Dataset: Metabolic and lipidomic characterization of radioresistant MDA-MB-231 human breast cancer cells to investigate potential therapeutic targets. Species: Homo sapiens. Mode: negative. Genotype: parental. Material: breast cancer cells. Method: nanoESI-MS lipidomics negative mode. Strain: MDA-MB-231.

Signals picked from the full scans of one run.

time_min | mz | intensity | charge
0.14 | 556.9 | 4.7e3 | -
0.14 | 818.1 | 3.7e3 | -
0.14 | 767.4 | 2.9e3 | -
0.14 | 558.7 | 5.3e3 | -
0.14 | 718.6 | 5.2e3 | -
0.14 | 784.0 | 3.9e3 | -
0.14 | 872.7 | 2.4e3 | -
0.15 | 589.3 | 3.4e3 | -
0.15 | 558.1 | 3.2e3 | -
0.15 | 551.2 | 3.1e3 | -
0.15 | 1038.0 | 3.1e3 | -
0.15 | 749.6 | 2.7e3 | -
0.15 | 1044.3 | 4.2e3 | -
0.15 | 791.5 | 3.0e3 | -
0.15 | 844.5 | 2.9e3 | -
0.15 | 883.5 | 2.8e3 | -
0.15 | 508.5 | 2.8e3 | -
0.15 | 835.5 | 5.1e3 | -
0.15 | 582.1 | 3.3e3 | -
0.15 | 847.4 | 3.2e3 | -
0.15 | 1045.0 | 3.1e3 | -
0.15 | 550.1 | 2.6e3 | -
0.15 | 590.5 | 2.5e3 | -
0.15 | 747.6 | 5.3e3 | -
0.15 | 582.5 | 5.0e3 | -
0.15 | 766.5 | 5.0e3 | -
0.15 | 1041.7 | 4.4e3 | -
0.15 | 768.4 | 3.6e3 | -
0.15 | 796.5 | 3.5e3 | 1
0.15 | 595.1 | 3.5e3 | -
0.15 | 746.6 | 3.2e3 | -
0.15 | 607.3 | 3.2e3 | -
0.15 | 764.6 | 3.0e3 | -
0.15 | 592.1 | 2.8e3 | -
0.15 | 634.4 | 2.7e3 | -
0.15 | 811.3 | 2.5e3 | -
0.15 | 749.6 | 2.5e3 | -
0.15 | 802.6 | 2.4e3 | -
0.15 | 865.6 | 2.4e3 | -
0.15 | 1061.4 | 2.9e3 | 1
0.15 | 750.5 | 2.8e3 | -
0.15 | 1060.4 | 2.6e3 | -
0.15 | 811.5 | 2.6e3 | -
0.16 | 593.2 | 2.5e3 | -
0.16 | 790.5 | 5.3e3 | -
0.16 | 1045.8 | 3.5e3 | 1
0.16 | 618.1 | 2.5e3 | -
0.16 | 1046.2 | 2.5e3 | -
0.16 | 1097.5 | 2.5e3 | -
0.16 | 600.3 | 2.3e3 | -
0.16 | 536.5 | 6.3e3 | -
0.16 | 761.5 | 5.6e3 | -
0.16 | 785.1 | 5.0e3 | -
0.16 | 538.0 | 4.7e3 | -
0.16 | 766.2 | 3.3e3 | -
0.16 | 616.9 | 3.0e3 | -
0.16 | 816.4 | 2.8e3 | -
0.16 | 568.5 | 2.8e3 | -
0.16 | 740.5 | 2.4e3 | -
0.16 | 596.1 | 3.9e3 | -
0.16 | 556.6 | 3.6e3 | -
0.16 | 550.8 | 2.9e3 | -
0.16 | 597.2 | 2.7e3 | -
0.17 | 582.9 | 5.4e3 | -
0.17 | 794.5 | 5.0e3 | -
0.17 | 511.2 | 5.0e3 | -
0.17 | 588.4 | 4.0e3 | -
0.17 | 1086.6 | 2.6e3 | -
0.17 | 805.4 | 4.0e3 | -
0.17 | 806.4 | 3.9e3 | -
0.17 | 630.7 | 3.4e3 | -
0.17 | 1067.3 | 3.0e3 | -
0.17 | 1011.2 | 2.4e3 | 1
0.17 | 507.1 | 2.4e3 | -
0.17 | 871.5 | 2.4e3 | -
0.17 | 568.2 | 4.4e3 | 1
0.17 | 589.1 | 3.9e3 | -
0.17 | 784.7 | 3.4e3 | -
0.17 | 1045.4 | 3.4e3 | -
0.17 | 774.5 | 2.8e3 | -
0.17 | 851.7 | 2.5e3 | -
0.17 | 566.4 | 5.1e3 | -
0.17 | 539.6 | 4.5e3 | -
0.17 | 748.6 | 4.3e3 | -
0.17 | 766.6 | 3.3e3 | -
0.17 | 834.0 | 3.3e3 | -
0.17 | 803.4 | 3.2e3 | -
0.17 | 775.6 | 2.7e3 | 1
0.17 | 1014.7 | 2.5e3 | 1
0.17 | 606.9 | 4.6e3 | -
0.17 | 511.0 | 4.2e3 | -
0.17 | 783.5 | 3.2e3 | -
0.17 | 889.6 | 2.9e3 | -
0.17 | 722.6 | 2.6e3 | -
0.18 | 1041.4 | 4.4e3 | -
0.18 | 844.4 | 3.5e3 | -
0.18 | 596.6 | 3.2e3 | -
0.18 | 791.3 | 2.7e3 | -
0.18 | 837.6 | 2.6e3 | -
0.18 | 808.0 | 6.3e3 | -
0.18 | 565.8 | 5.4e3 | -
0.18 | 1044.6 | 3.5e3 | -
0.18 | 859.5 | 3.2e3 | -
0.18 | 1038.7 | 3.2e3 | -
0.18 | 600.0 | 3.1e3 | -
0.18 | 824.5 | 2.7e3 | -
0.18 | 768.5 | 2.7e3 | -
0.18 | 551.9 | 2.6e3 | -
0.18 | 888.9 | 2.5e3 | -
0.18 | 595.5 | 3.6e3 | -
0.18 | 1012.6 | 3.0e3 | -
0.18 | 534.0 | 2.9e3 | -
0.18 | 606.3 | 2.7e3 | -
0.18 | 533.5 | 2.7e3 | -
0.18 | 1060.5 | 2.5e3 | -
0.18 | 777.4 | 2.4e3 | -
0.18 | 886.6 | 4.9e3 | -
0.18 | 557.9 | 2.8e3 | -
0.18 | 719.7 | 2.7e3 | -
0.18 | 532.9 | 2.5e3 | -
0.18 | 835.6 | 6.1e3 | -
0.18 | 833.3 | 4.1e3 | -
0.18 | 757.8 | 3.9e3 | -
0.18 | 540.0 | 3.9e3 | -
0.18 | 607.6 | 3.4e3 | -
0.18 | 1086.4 | 2.8e3 | -
0.18 | 832.7 | 2.8e3 | -
0.18 | 822.5 | 2.6e3 | -
0.18 | 549.1 | 2.5e3 | -
0.18 | 581.6 | 2.4e3 | -
0.18 | 613.4 | 2.4e3 | -
0.19 | 560.2 | 4.8e3 | -
0.19 | 1040.8 | 3.8e3 | -
0.19 | 833.6 | 3.6e3 | -
0.19 | 606.1 | 2.8e3 | -
0.19 | 807.4 | 6.2e3 | -
0.19 | 749.5 | 2.4e3 | -
0.19 | 809.1 | 4.1e3 | -
0.19 | 864.6 | 3.6e3 | -
0.19 | 632.8 | 3.3e3 | -
0.19 | 719.6 | 3.1e3 | -
0.19 | 1045.4 | 2.4e3 | -
0.19 | 1042.5 | 4.4e3 | -
0.19 | 836.7 | 3.9e3 | -
0.19 | 593.5 | 3.1e3 | -
0.19 | 1087.6 | 2.4e3 | -
0.20 | 861.6 | 4.4e3 | -
0.20 | 776.5 | 3.3e3 | -
0.20 | 838.5 | 2.9e3 | -
0.20 | 590.6 | 2.3e3 | -
0.20 | 557.0 | 3.7e3 | -
0.20 | 834.2 | 2.5e3 | -
0.20 | 718.6 | 5.6e3 | -
0.20 | 558.4 | 4.0e3 | -
0.20 | 795.4 | 3.6e3 | -
0.20 | 551.1 | 3.1e3 | -
0.20 | 615.2 | 2.7e3 | -
0.20 | 1088.6 | 2.3e3 | -
0.20 | 509.1 | 5.5e3 | -
0.20 | 820.5 | 4.2e3 | -
0.20 | 557.9 | 3.3e3 | -
0.20 | 872.6 | 2.3e3 | -
0.20 | 1109.7 | 2.3e3 | -
0.20 | 585.6 | 5.9e3 | -
0.20 | 790.2 | 5.2e3 | 1
0.20 | 819.4 | 4.9e3 | -
0.20 | 834.5 | 4.3e3 | -
0.20 | 1040.1 | 2.5e3 | -
0.20 | 1085.6 | 2.4e3 | -
0.21 | 766.5 | 3.7e3 | 1
0.21 | 889.7 | 3.3e3 | 1
0.21 | 1065.5 | 2.9e3 | -
0.21 | 773.5 | 2.4e3 | -
0.21 | 1039.2 | 2.4e3 | -
0.21 | 865.4 | 2.3e3 | -
0.21 | 509.2 | 5.5e3 | -
0.21 | 595.0 | 4.0e3 | -
0.21 | 806.6 | 3.8e3 | -
0.21 | 1044.4 | 3.4e3 | -
0.21 | 748.3 | 2.9e3 | -
0.21 | 853.5 | 2.6e3 | 1
0.21 | 618.1 | 2.5e3 | -
0.21 | 883.5 | 3.0e3 | -
0.21 | 812.5 | 2.9e3 | -
0.21 | 722.6 | 2.8e3 | -
0.21 | 821.5 | 2.7e3 | -
0.21 | 830.6 | 2.6e3 | -
0.21 | 744.7 | 2.5e3 | -
0.21 | 583.0 | 5.7e3 | -
0.21 | 747.6 | 5.6e3 | -
0.21 | 1040.7 | 4.6e3 | -
0.21 | 1087.2 | 3.0e3 | -
0.21 | 634.8 | 2.9e3 | -
0.21 | 634.0 | 2.7e3 | -
0.21 | 797.5 | 2.5e3 | -
0.21 | 549.0 | 2.5e3 | -
0.21 | 599.7 | 2.6e3 | -
0.21 | 751.6 | 2.5e3 | -
0.22 | 536.5 | 5.9e3 | -
0.22 | 794.6 | 4.2e3 | -
